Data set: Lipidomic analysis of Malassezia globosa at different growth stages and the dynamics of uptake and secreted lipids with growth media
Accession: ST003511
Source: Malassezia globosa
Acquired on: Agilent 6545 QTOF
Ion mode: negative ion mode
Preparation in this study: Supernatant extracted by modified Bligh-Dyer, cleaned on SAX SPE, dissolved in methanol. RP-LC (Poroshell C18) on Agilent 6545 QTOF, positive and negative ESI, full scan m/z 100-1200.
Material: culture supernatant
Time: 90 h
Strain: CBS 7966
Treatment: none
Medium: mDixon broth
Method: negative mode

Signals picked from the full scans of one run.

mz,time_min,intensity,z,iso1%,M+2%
593.298,1.55,1.3e3,-,-,-
577.285,1.55,1.1e3,1,57,-
521.295,1.56,2.5e3,-,-,-
133.009,1.56,2.4e3,-,-,-
134.037,1.56,2.2e3,-,-,-
130.017,1.56,2.0e3,-,-,-
533.175,1.56,2.0e3,1,26,83
818.527,1.56,1.7e3,1,53,-
542.280,1.56,1.5e3,-,-,-
910.519,1.56,1.5e3,1,53,-
381.233,1.56,1.5e3,-,-,-
521.274,1.56,1.5e3,-,-,-
844.568,1.56,1.3e3,1,39,-
1351.804,1.56,1.2e3,-,-,-
933.480,1.56,1.2e3,-,-,-
935.482,1.56,1.0e3,-,-,-
515.261,1.56,1.4e3,-,-,-
353.202,1.56,1.1e3,-,-,-
967.564,1.56,9.6e2,1,94,-
522.295,1.57,2.3e3,-,-,-
311.224,1.57,1.8e3,-,-,-
520.255,1.57,1.4e3,1,37,-
575.291,1.57,1.1e3,-,-,-
279.152,1.57,1.0e3,-,-,-
825.553,1.57,9.8e2,-,-,-
576.289,1.57,1.0e3,-,-,-
122.036,1.57,9.5e2,-,-,-
598.116,1.58,1.2e3,1,38,37
571.140,1.58,9.3e2,-,-,-
596.118,1.58,1.6e3,-,-,-
377.270,1.58,1.3e3,-,-,-
109.041,1.59,1.8e3,-,-,-
221.800,1.59,1.3e3,-,-,-
157.870,1.59,1.0e3,-,-,-
107.025,1.60,1.6e3,-,-,-
134.877,1.62,9.5e2,-,-,-
284.269,1.62,9.3e2,-,-,-
169.834,1.62,2.0e3,-,-,-
449.293,1.63,1.7e3,-,-,-
107.026,1.63,1.4e3,-,-,-
447.313,1.64,9.8e2,-,-,-
155.874,1.64,1.2e3,-,-,-
121.041,1.65,1.1e3,-,-,-
264.967,1.65,1.0e3,-,-,-
105.017,1.66,9.3e2,-,-,-
449.329,1.67,2.3e3,-,-,-
172.831,1.67,2.3e3,-,-,-
171.831,1.67,1.4e3,-,-,-
504.334,1.67,1.4e3,-,-,-
450.330,1.67,1.3e3,1,29,-
223.798,1.69,1.8e3,-,-,-
1055.868,1.69,1.2e3,-,-,-
176.020,1.70,1.1e3,-,-,-
138.860,1.70,9.4e2,-,-,-
202.019,1.72,1.4e3,-,-,-
504.370,1.73,9.5e2,1,52,-
157.872,1.74,1.5e3,-,-,-
356.282,1.74,1.3e3,-,-,-
146.965,1.74,1.4e3,-,-,-
180.924,1.75,9.8e2,-,-,-
163.908,1.75,9.4e2,-,-,-
465.285,1.75,1.1e3,-,-,-
114.936,1.75,1.0e3,-,-,-
167.836,1.76,1.8e3,-,-,-
465.288,1.76,9.7e2,-,-,-
132.013,1.77,1.7e3,-,-,-
203.017,1.77,1.6e3,-,-,-
497.314,1.78,1.2e3,1,40,-
607.351,1.79,1.2e3,1,55,-
249.022,1.79,1.1e3,-,-,-
157.015,1.79,1.0e3,-,-,-
114.936,1.82,1.1e3,-,-,-
175.022,1.83,1.0e3,-,-,-
458.292,1.84,1.3e3,-,-,-
579.295,1.85,9.7e2,-,-,-
113.002,1.85,9.4e2,-,-,-
805.560,1.86,1.7e3,1,59,31
293.179,1.86,1.6e3,-,-,-
265.149,1.86,1.6e3,-,-,-
434.297,1.86,1.4e3,-,-,-
106.041,1.86,9.9e2,-,-,-
552.128,1.86,9.4e2,-,-,-
479.301,1.87,1.7e3,1,34,89
326.189,1.87,1.1e3,-,-,-
435.293,1.87,2.4e3,1,45,-
339.201,1.87,2.0e3,1,32,-
229.182,1.87,1.7e3,-,-,-
315.256,1.87,1.6e3,-,-,-
438.337,1.87,1.2e3,-,-,-
305.105,1.87,9.7e2,-,-,-
542.296,1.87,9.7e2,-,-,-
427.263,1.88,1.5e3,1,20,40
449.328,1.88,1.5e3,1,35,-
459.275,1.88,9.5e2,-,-,-
811.574,1.89,1.3e3,-,-,-
313.240,1.89,1.0e3,-,-,-
509.295,1.89,9.9e2,-,-,-
121.041,1.92,1.1e3,-,-,-
447.313,1.93,1.9e3,-,-,-
119.025,1.93,1.4e3,-,-,-
